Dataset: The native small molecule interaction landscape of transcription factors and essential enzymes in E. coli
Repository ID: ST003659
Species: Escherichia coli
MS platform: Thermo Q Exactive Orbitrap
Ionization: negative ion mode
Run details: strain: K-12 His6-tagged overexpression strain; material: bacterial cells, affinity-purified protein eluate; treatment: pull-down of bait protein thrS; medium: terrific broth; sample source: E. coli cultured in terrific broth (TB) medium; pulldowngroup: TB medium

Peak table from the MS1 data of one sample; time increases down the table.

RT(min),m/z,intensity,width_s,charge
5.98,112.998,3.8e4,324,-
6.00,271.191,4.3e4,11,-
6.04,242.066,3.1e4,251,-
6.04,161.081,1.3e4,8,-
6.06,186.040,2.9e4,122,-
6.06,315.181,2.0e4,14,-
6.06,224.027,1.4e4,10,-
6.08,207.102,1.9e4,14,-
6.08,109.028,1.8e4,23,-
6.08,249.098,1.8e4,19,-
6.10,221.081,2.4e4,5,-
6.10,161.035,1.9e4,273,-
6.10,209.118,1.9e4,135,-
6.10,275.149,1.6e4,9,-
6.12,163.024,4.3e4,186,-
6.12,207.050,3.2e4,164,-
6.12,293.124,1.7e4,6,-
6.15,166.992,6.5e4,9,-
6.15,233.066,1.6e4,42,-
6.15,194.081,1.4e4,8,-
6.17,230.985,1.2e5,9,-
6.17,270.207,5.1e4,6,-
6.17,149.023,3.3e4,344,-
6.17,172.974,2.6e4,186,-
6.17,157.013,2.4e4,35,-
6.17,433.244,2.0e4,23,-
6.17,223.097,1.9e4,24,-
6.17,201.149,1.9e4,20,-
6.19,176.935,3.2e4,19,-
6.19,146.045,2.5e4,307,-
6.19,153.966,2.5e4,193,-
6.19,226.108,2.0e4,13,-
6.19,165.091,1.8e4,15,-
6.21,327.181,8.0e4,8,-
6.21,191.019,7.4e4,41,-
6.21,196.894,3.6e4,15,-
6.21,297.170,3.2e4,51,-
6.21,234.157,2.4e4,310,-
6.21,403.197,2.1e4,8,-
6.21,205.034,1.9e4,8,-
6.21,196.884,1.8e4,5,-
6.23,350.860,9.7e4,45,1
6.23,256.846,6.3e4,71,-
6.23,400.762,4.1e4,47,-
6.23,118.997,3.6e4,78,-
6.23,313.931,3.6e4,51,-
6.23,290.893,3.4e4,34,-
6.23,166.983,3.3e4,180,-
6.23,295.154,2.3e4,5,-
6.23,394.763,2.1e4,10,-
6.23,235.118,1.8e4,52,-
6.25,193.089,1.1e5,6,-
6.25,235.953,7.8e4,47,-
6.25,135.029,5.8e4,178,-
6.25,270.904,5.4e4,59,-
6.25,218.852,4.2e4,65,-
6.25,208.934,4.1e4,49,-
6.25,372.808,3.4e4,14,-
6.25,152.070,2.1e4,258,-
6.25,150.063,1.7e4,24,-
6.27,217.853,1.4e5,96,-
6.27,187.133,3.7e4,102,-
6.27,162.048,2.1e4,306,-
6.27,240.087,2.0e4,19,-
6.27,242.103,1.9e4,11,-
6.27,181.013,1.8e4,15,-
6.27,221.066,1.8e4,10,-
6.27,371.171,1.8e4,10,-
6.29,286.002,4.4e4,76,-
6.29,398.761,3.1e4,39,-
6.29,397.762,2.8e4,29,-
6.29,237.134,2.0e4,18,-
6.31,123.080,2.5e4,52,-
6.31,165.058,2.4e4,23,-
6.31,135.047,2.3e4,105,-
6.31,158.992,2.1e4,15,-
6.31,399.762,2.1e4,9,-
6.31,355.176,1.9e4,8,-
6.33,336.795,2.7e4,20,-
6.35,236.979,9.3e4,12,-
6.35,357.228,2.3e4,13,-
6.35,197.902,1.9e4,20,-
6.38,294.982,5.0e4,14,-
6.38,133.068,3.4e4,14,-
6.38,307.155,2.8e4,9,-
6.38,181.050,2.1e4,269,-
6.40,218.104,7.3e4,10,-
6.40,338.795,5.6e4,45,-
6.40,270.888,4.2e4,48,-
6.40,369.300,4.1e4,10,-
6.40,235.871,3.0e4,46,-
6.40,150.055,2.6e4,254,-
6.40,168.102,2.2e4,109,-
6.42,285.207,3.5e4,48,-
6.42,249.149,2.7e4,314,-
6.42,342.798,2.6e4,35,-
6.42,161.035,2.3e4,15,-
6.44,340.795,6.5e4,56,-
6.44,300.018,3.2e4,55,-
6.44,146.992,3.0e4,197,-
6.46,274.880,6.3e4,56,-
6.46,241.870,4.6e4,66,-
6.46,337.796,4.4e4,58,-
6.46,176.894,2.8e4,41,-
6.46,387.203,2.5e4,19,-
6.46,195.065,2.2e4,306,-
6.46,212.092,2.1e4,20,-
6.48,236.105,1.3e5,5,-
6.48,118.931,9.3e4,77,-
6.48,221.154,7.7e4,5,-
6.48,209.154,4.0e4,25,-
6.48,262.852,2.7e4,45,-
6.48,195.138,2.4e4,92,-
6.48,269.175,2.3e4,20,-
6.50,225.149,4.2e4,42,-
6.50,393.101,4.0e4,9,-
6.50,334.797,3.8e4,46,-
6.50,177.094,3.2e4,30,-
6.50,144.102,2.5e4,5,-
6.50,162.959,2.4e4,21,-
6.52,241.976,7.6e4,74,-
6.52,295.155,4.9e4,11,-
6.52,214.070,2.6e4,257,-
6.54,250.144,7.9e4,11,-
6.54,170.995,3.9e4,206,-
6.54,151.987,3.2e4,116,-
6.54,261.222,2.6e4,231,-
6.56,241.180,4.5e4,66,-
6.56,258.818,2.2e4,19,-
6.58,280.983,1.1e5,7,-
6.58,262.976,9.6e4,6,-
6.58,147.083,6.0e4,42,-
6.58,355.204,5.0e4,15,-
6.58,341.233,4.6e4,16,-
6.58,217.180,3.7e4,7,-
6.58,301.038,3.6e4,34,-
6.58,397.186,3.3e4,7,-
6.58,339.796,3.0e4,41,-
6.58,139.002,2.9e4,286,-
6.58,152.985,2.7e4,43,-
6.58,227.056,2.1e4,12,-
6.58,264.820,2.1e4,18,-
6.60,344.979,1.1e5,7,-
6.60,241.038,8.1e4,32,-
6.60,116.893,3.2e4,74,-
6.63,411.348,5.9e4,5,-
6.67,133.066,3.0e4,16,-
6.69,325.238,4.1e4,7,-
6.71,279.918,1.3e5,7,-
6.71,255.196,7.0e4,69,-
6.71,248.080,5.0e4,15,-
6.71,197.154,4.8e4,25,-
6.71,315.254,4.6e4,12,-
6.71,214.181,3.8e4,5,-
6.71,227.985,3.4e4,52,-
6.71,169.069,3.3e4,61,-
6.71,257.066,3.3e4,66,-
6.71,178.814,2.8e4,43,-
6.71,415.233,2.6e4,11,-
6.71,247.118,2.5e4,17,-
6.71,271.191,2.1e4,12,-
6.73,191.055,4.4e4,225,-
6.73,116.961,3.5e4,83,-
6.73,225.025,2.0e4,11,-
6.75,279.127,7.2e4,26,-
6.75,350.896,6.1e4,5,-
6.75,399.275,4.8e4,5,-
6.75,228.983,2.5e4,9,-
6.75,359.207,2.5e4,16,-
6.75,261.819,2.4e4,36,-
6.75,301.093,2.3e4,12,-
6.77,394.975,5.8e4,6,-
6.77,298.247,3.0e4,5,-
6.77,150.956,2.6e4,24,-
6.77,231.050,2.5e4,10,-
6.79,431.219,5.4e4,5,-
6.79,224.027,3.0e4,37,-
6.79,270.215,2.9e4,29,-
6.79,229.127,2.9e4,47,-
6.79,194.988,2.6e4,77,-
6.81,177.040,9.0e4,16,-
6.81,383.280,6.5e4,14,-
6.81,453.395,6.1e4,6,-
6.81,205.071,5.5e4,170,-
6.81,327.254,4.7e4,6,-
6.81,191.110,4.2e4,21,-
6.81,143.914,4.1e4,62,-
6.81,244.118,3.7e4,94,-
6.81,341.197,2.9e4,32,-
6.81,235.097,2.8e4,6,-
6.81,403.197,2.6e4,16,-
6.81,152.070,2.4e4,30,-
6.81,186.040,2.4e4,6,-
6.83,160.060,1.2e5,289,-
6.83,194.071,1.0e5,6,-
6.83,167.850,6.0e4,165,-
6.83,110.023,2.7e4,143,-
6.85,150.008,5.0e4,11,-
6.85,185.111,3.3e4,78,-
6.87,555.260,5.1e4,5,-
